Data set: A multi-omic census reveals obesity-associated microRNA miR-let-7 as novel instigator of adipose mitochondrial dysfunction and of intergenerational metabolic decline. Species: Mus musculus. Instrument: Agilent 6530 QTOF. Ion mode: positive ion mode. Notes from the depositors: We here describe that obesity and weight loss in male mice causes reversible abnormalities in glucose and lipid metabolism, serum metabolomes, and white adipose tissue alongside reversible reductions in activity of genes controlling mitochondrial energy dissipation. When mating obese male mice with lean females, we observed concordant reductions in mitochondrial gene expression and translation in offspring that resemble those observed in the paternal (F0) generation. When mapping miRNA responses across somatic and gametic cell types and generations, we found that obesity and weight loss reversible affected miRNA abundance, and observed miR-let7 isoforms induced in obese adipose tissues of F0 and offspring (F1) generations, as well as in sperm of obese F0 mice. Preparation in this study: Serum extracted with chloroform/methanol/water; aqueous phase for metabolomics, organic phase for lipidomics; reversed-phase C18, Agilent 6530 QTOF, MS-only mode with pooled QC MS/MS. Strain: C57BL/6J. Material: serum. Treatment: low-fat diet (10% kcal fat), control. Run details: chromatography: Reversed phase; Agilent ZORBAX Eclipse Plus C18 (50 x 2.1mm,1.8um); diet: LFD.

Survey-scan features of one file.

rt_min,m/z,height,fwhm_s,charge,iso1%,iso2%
2.13,147.109,8.9e2,7,-,-,-
2.13,116.979,8.2e2,3,-,-,-
2.13,162.112,7.2e2,11,-,-,-
2.14,574.163,8.2e2,3,-,-,-
2.14,309.046,6.9e2,5,-,-,-
2.14,443.128,1.2e3,2,-,-,-
2.14,124.086,1.1e3,5,-,-,-
2.15,389.132,1.5e3,3,-,-,-
2.15,154.969,1.1e3,4,-,-,-
2.15,203.052,1.0e3,2,-,-,-
2.15,575.131,8.3e2,2,-,-,-
2.15,408.148,2.0e3,4,-,-,-
2.15,404.130,1.8e3,4,-,-,-
2.15,367.148,1.1e3,4,-,-,-
2.15,277.144,9.2e2,4,-,-,-
2.17,151.035,1.4e3,17,-,-,-
2.17,183.988,7.5e2,4,-,-,-
2.17,234.136,1.1e3,3,-,-,-
2.17,159.968,7.6e2,8,-,-,-
2.18,131.932,1.1e3,3,-,-,-
2.18,174.956,9.9e2,28,-,-,-
2.18,197.999,6.9e2,4,-,-,-
2.18,109.076,9.7e2,15,-,-,-
2.19,130.968,8.5e2,7,-,-,-
2.20,164.075,4.0e3,3,-,-,-
2.20,142.959,1.0e3,4,-,-,-
2.20,234.948,6.8e2,6,-,-,-
2.20,203.052,1.3e3,8,-,-,-
2.20,194.117,1.0e3,6,-,-,-
2.20,223.989,1.0e3,15,-,-,-
2.20,295.162,7.6e2,4,-,-,-
2.21,326.087,1.3e3,4,-,-,-
2.21,180.991,1.0e3,5,-,-,-
2.21,124.088,8.9e2,3,-,-,-
2.21,174.952,7.3e2,5,-,-,-
2.22,81.938,1.1e3,12,-,-,-
2.22,207.986,1.0e3,18,-,-,-
2.22,183.987,7.8e2,3,-,-,-
2.22,142.054,6.9e2,6,-,-,-
2.22,156.044,1.2e3,2,-,-,-
2.23,128.070,8.2e2,6,-,-,-
2.23,153.065,3.7e3,3,-,-,-
2.23,136.051,2.6e3,16,-,-,-
2.23,216.044,1.5e3,3,-,-,-
2.23,147.072,1.4e3,6,-,-,-
2.23,146.076,1.1e3,8,-,-,-
2.23,189.008,1.0e3,3,-,-,-
2.23,199.996,8.1e2,4,-,-,-
2.23,241.026,8.0e2,2,-,-,-
2.24,149.018,1.7e3,4,-,-,-
2.24,188.050,1.2e3,4,-,-,-
2.24,168.063,9.1e2,4,-,-,-
2.25,154.970,1.2e3,3,-,-,-
2.25,181.988,1.1e3,14,-,-,-
2.25,195.994,1.1e3,10,-,-,-
2.26,240.123,1.2e3,2,-,-,-
2.27,222.081,3.7e3,3,-,-,-
2.27,158.965,2.9e3,5,-,-,-
2.27,159.062,1.2e3,4,-,-,-
2.27,184.988,7.1e2,2,-,-,-
2.28,159.969,7.7e2,4,-,-,-
2.28,143.959,7.2e2,20,-,-,-
2.28,124.085,7.0e2,2,-,-,-
2.29,85.029,8.5e2,3,-,-,-
2.29,158.962,3.1e3,20,-,-,-
2.30,204.123,1.2e3,3,-,-,-
2.30,194.119,9.3e2,8,-,-,-
2.30,130.966,8.1e2,6,-,-,-
2.31,117.091,1.1e3,2,-,-,-
2.31,115.528,9.6e2,3,-,-,-
2.32,135.101,2.4e3,3,-,-,-
2.32,370.157,2.2e3,3,-,-,-
2.32,157.085,1.8e3,3,-,-,-
2.32,90.508,1.1e3,4,-,-,-
2.32,263.075,8.3e2,5,-,-,-
2.32,217.089,7.8e2,3,-,-,-
2.33,243.134,1.5e3,3,-,-,-
2.33,110.008,1.4e3,3,-,-,-
2.33,223.990,1.2e3,16,-,-,-
2.33,154.967,1.2e3,5,-,-,-
2.33,172.096,9.8e2,3,-,-,-
2.34,464.080,1.6e3,6,1,26,-
2.34,186.076,8.3e2,19,-,-,-
2.35,180.989,9.6e2,8,-,-,-
2.35,221.093,2.4e3,2,-,-,-
2.35,181.987,8.0e2,4,-,-,-
2.35,182.081,7.2e2,5,-,-,-
2.36,204.120,1.3e3,9,-,-,-
2.36,178.122,1.3e3,31,-,-,-
2.36,274.126,2.1e3,4,-,-,-
2.36,184.058,1.8e3,3,-,-,-
2.36,144.100,1.2e3,4,-,-,-
2.36,124.086,1.0e3,14,-,-,-
2.36,268.103,7.3e2,12,-,-,-
2.37,121.139,3.9e3,3,-,-,-
2.37,252.143,8.9e2,2,-,-,-
2.38,203.057,1.6e3,2,-,-,-
2.38,241.023,1.1e3,4,-,-,-
2.38,225.002,1.1e3,4,-,-,-
2.38,219.041,9.4e2,2,-,-,-
